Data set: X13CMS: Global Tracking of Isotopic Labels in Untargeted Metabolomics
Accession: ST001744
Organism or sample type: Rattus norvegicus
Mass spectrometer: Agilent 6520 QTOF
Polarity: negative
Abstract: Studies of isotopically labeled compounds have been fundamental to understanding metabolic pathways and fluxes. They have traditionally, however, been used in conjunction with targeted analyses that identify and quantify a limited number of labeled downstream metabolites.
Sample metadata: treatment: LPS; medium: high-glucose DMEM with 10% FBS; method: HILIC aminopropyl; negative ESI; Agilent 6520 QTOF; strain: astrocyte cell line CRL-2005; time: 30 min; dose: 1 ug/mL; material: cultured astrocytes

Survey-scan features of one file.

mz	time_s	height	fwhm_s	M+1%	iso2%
613.534	97	4.0e4	7	42	-
641.565	97	2.4e4	7	46	-
377.302	97	2.4e4	8	27	-
45.995	97	1.5e4	9	-	-
235.170	97	1.3e4	5	-	-
887.621	97	1.1e4	7	-	-
44.999	98	8.0e4	11	-	-
339.229	98	2.8e4	7	28	-
219.172	98	1.4e4	8	-	-
415.302	98	1.3e4	8	-	-
389.287	98	1.0e6	7	23	4
59.014	98	8.9e5	20	2	-
687.570	98	2.5e5	6	45	11
375.272	98	8.4e4	8	24	-
659.539	98	5.6e4	5	42	-
61.989	98	4.1e4	16	-	-
269.245	98	2.5e4	9	-	-
352.318	98	2.2e4	6	-	-
177.126	98	1.9e4	6	-	-
34.970	98	1.4e4	10	-	-
585.503	98	1.2e4	7	-	-
368.312	98	1.2e4	11	-	-
255.231	99	1.9e6	8	18	2
197.096	99	4.4e4	7	15	-
365.243	99	3.7e4	8	-	-
297.241	99	2.8e4	6	-	-
371.277	99	2.7e4	6	-	-
367.241	99	1.5e4	8	-	-
345.155	99	1.4e4	5	-	-
349.272	99	1.1e4	6	-	-
401.322	100	1.3e5	6	25	-
91.031	100	7.2e4	7	-	-
461.341	100	3.7e4	6	28	-
247.042	100	2.8e4	6	-	-
437.297	100	2.3e4	4	-	-
815.521	100	1.8e4	5	48	-
827.393	101	5.9e5	5	54	16
413.193	101	5.8e5	7	26	5
771.497	101	2.7e5	7	49	14
743.466	101	1.2e5	6	49	14
149.094	101	1.1e5	7	10	-
373.291	101	7.3e4	5	26	-
1049.484	101	3.8e4	7	61	25
432.332	101	1.7e4	4	-	-
409.259	101	1.2e4	6	-	-
279.121	102	6.4e5	6	16	2
473.213	102	5.1e5	6	28	7
145.049	102	1.3e5	6	8	2
60.994	102	5.9e4	7	-	-
85.029	102	4.4e4	6	-	-
115.039	102	4.4e4	6	-	-
433.313	102	4.2e4	6	27	-
288.064	102	4.2e4	7	22	-
459.198	102	3.8e4	6	33	-
219.100	102	2.9e4	6	-	-
133.064	102	2.9e4	7	-	-
449.169	102	2.8e4	7	26	39
457.182	102	2.4e4	6	30	-
97.029	102	2.3e4	6	-	-
299.256	102	1.9e4	7	-	-
491.351	102	1.5e4	6	-	-
128.070	103	3.1e4	6	-	-
162.055	103	3.1e4	6	-	-
799.365	103	1.6e4	5	56	-
265.109	103	1.4e4	4	-	-
385.175	104	1.1e5	5	22	4
445.193	104	4.6e4	6	26	-
355.164	104	3.2e4	5	21	8
421.156	104	1.6e4	4	-	-
429.188	105	1.0e5	7	27	-
149.059	105	6.7e4	8	12	-
489.208	105	1.9e4	8	35	-
120.054	105	1.5e4	7	-	-
165.040	106	1.6e4	5	-	-
233.044	107	2.6e5	4	-	-
173.023	107	1.7e5	5	10	-
122.035	107	2.2e4	5	-	-
123.051	107	1.9e4	5	-	-
219.029	107	1.8e4	4	-	-
136.050	107	1.7e4	6	-	-
135.046	107	1.5e4	7	-	-
153.018	107	1.2e4	4	-	-
145.121	108	3.3e4	8	-	-
109.040	108	2.6e4	7	11	-
106.040	108	2.3e4	7	-	-
126.995	108	2.1e4	4	-	-
870.576	108	1.8e4	5	44	-
134.060	108	1.2e4	7	-	-
868.564	109	2.3e4	5	54	-
842.552	109	2.3e4	5	46	-
866.554	109	1.7e4	5	53	-
146.023	110	3.4e5	4	9	-
846.577	110	3.7e4	6	50	19
844.573	110	2.1e4	6	47	-
209.116	110	1.9e4	4	-	-
818.550	111	6.1e4	5	48	69
251.127	111	5.1e4	4	-	-
214.179	111	1.6e4	6	-	-
816.556	111	1.5e4	5	54	-
97.040	112	1.3e5	4	-	-
792.528	112	7.5e4	5	45	-
790.529	112	3.4e4	6	46	-
144.045	112	1.7e4	4	-	-
86.025	112	1.4e4	7	-	-
178.085	112	7.4e4	3	-	-
191.127	112	2.9e4	4	-	-
417.153	112	2.6e4	4	-	-
75.045	112	1.6e4	8	-	-
556.320	113	6.2e5	6	28	6
584.348	113	2.3e5	5	29	6
582.339	113	1.8e5	4	31	-
554.327	113	1.1e5	4	31	-
409.232	113	4.5e4	7	21	-
604.321	113	4.0e4	4	34	-
580.340	113	3.4e4	4	34	-
989.647	113	2.2e4	4	58	-
570.337	113	2.2e4	4	34	-
542.320	113	2.1e4	5	32	-
540.325	113	1.9e4	4	34	-
149.000	113	1.8e4	5	-	-
233.152	113	1.7e4	3	-	-
1017.676	113	1.7e4	4	55	-
435.249	113	1.7e4	7	35	-
766.525	113	1.7e4	9	45	-
754.290	113	1.6e4	4	30	-
628.324	113	1.6e4	4	35	-
568.346	113	1.6e4	4	41	-
606.336	113	1.5e4	5	34	-
761.536	113	1.5e4	4	-	-
437.262	113	1.5e4	8	28	-
1015.662	113	1.4e4	4	64	-
630.336	113	1.3e4	4	38	-
226.177	113	1.2e4	7	-	-
341.278	113	1.1e4	4	-	-
610.363	113	1.1e4	4	42	-
297.132	114	2.8e5	9	16	3
534.299	114	4.1e4	5	29	-
590.307	114	3.1e4	8	36	16
357.152	114	2.8e4	9	22	-
484.300	114	2.0e4	7	27	-
748.517	114	1.7e4	8	55	-
746.497	114	1.6e4	8	61	-
163.061	114	1.5e4	11	-	-
722.503	114	1.3e4	8	40	-
451.324	115	2.7e4	22	28	-
514.320	116	1.6e4	24	32	-
506.289	116	1.6e4	9	31	-
281.245	117	2.3e4	25	23	-
528.278	118	2.8e4	8	34	-
253.214	118	1.3e4	37	-	-
227.198	118	1.1e4	42	-	-
91.024	120	2.2e4	16	-	-
225.159	121	2.0e4	19	-	-
103.075	121	1.2e4	15	-	-
176.048	123	1.9e4	10	-	-
73.030	123	1.7e4	37	-	-
165.054	123	1.2e4	11	19	-
172.956	125	8.2e4	50	-	-
77.970	127	1.2e4	49	-	-
388.151	128	3.0e4	20	29	6
473.272	128	2.6e4	14	33	-
478.288	128	2.6e4	28	31	-
154.946	128	1.3e4	49	-	-
500.273	131	1.4e4	31	35	-
121.040	134	2.6e5	18	7	-
41.999	135	1.9e4	19	-	-
351.217	136	1.4e4	45	-	-
133.085	137	1.7e4	35	-	-
321.207	145	2.2e4	29	20	-
540.319	146	1.4e4	7	34	-
337.202	147	1.2e4	23	-	-
134.046	148	6.4e4	20	-	-
307.192	148	1.9e4	16	21	-
296.080	149	1.9e4	22	-	-
125.034	152	2.2e4	21	8	-
293.176	154	7.1e4	16	16	7
342.085	154	1.2e4	21	-	-
165.076	156	4.6e4	26	11	-
353.200	158	1.4e4	20	22	-
339.196	160	1.2e5	22	22	8
309.171	160	1.9e4	19	17	-
279.157	160	1.2e4	16	-	-
44.999	162	1.9e5	22	-	-
403.302	162	1.3e5	29	23	5
140.985	162	3.5e4	19	7	5
375.271	162	3.4e4	29	23	-
271.083	162	2.7e4	26	17	8
257.069	162	2.0e4	18	16	-
281.105	162	2.0e4	210	-	-
417.318	171	2.6e5	10	25	5
155.000	171	9.0e4	194	8	-
389.286	171	7.4e4	10	23	4
473.215	172	2.0e4	11	28	-
554.338	172	1.4e4	49	32	-
265.145	173	8.2e4	23	14	7
82.030	175	2.2e4	14	-	-
325.181	176	1.3e5	32	21	7
91.039	185	1.6e4	40	-	-
111.019	187	6.9e4	22	-	-
113.021	188	1.6e4	67	-	-
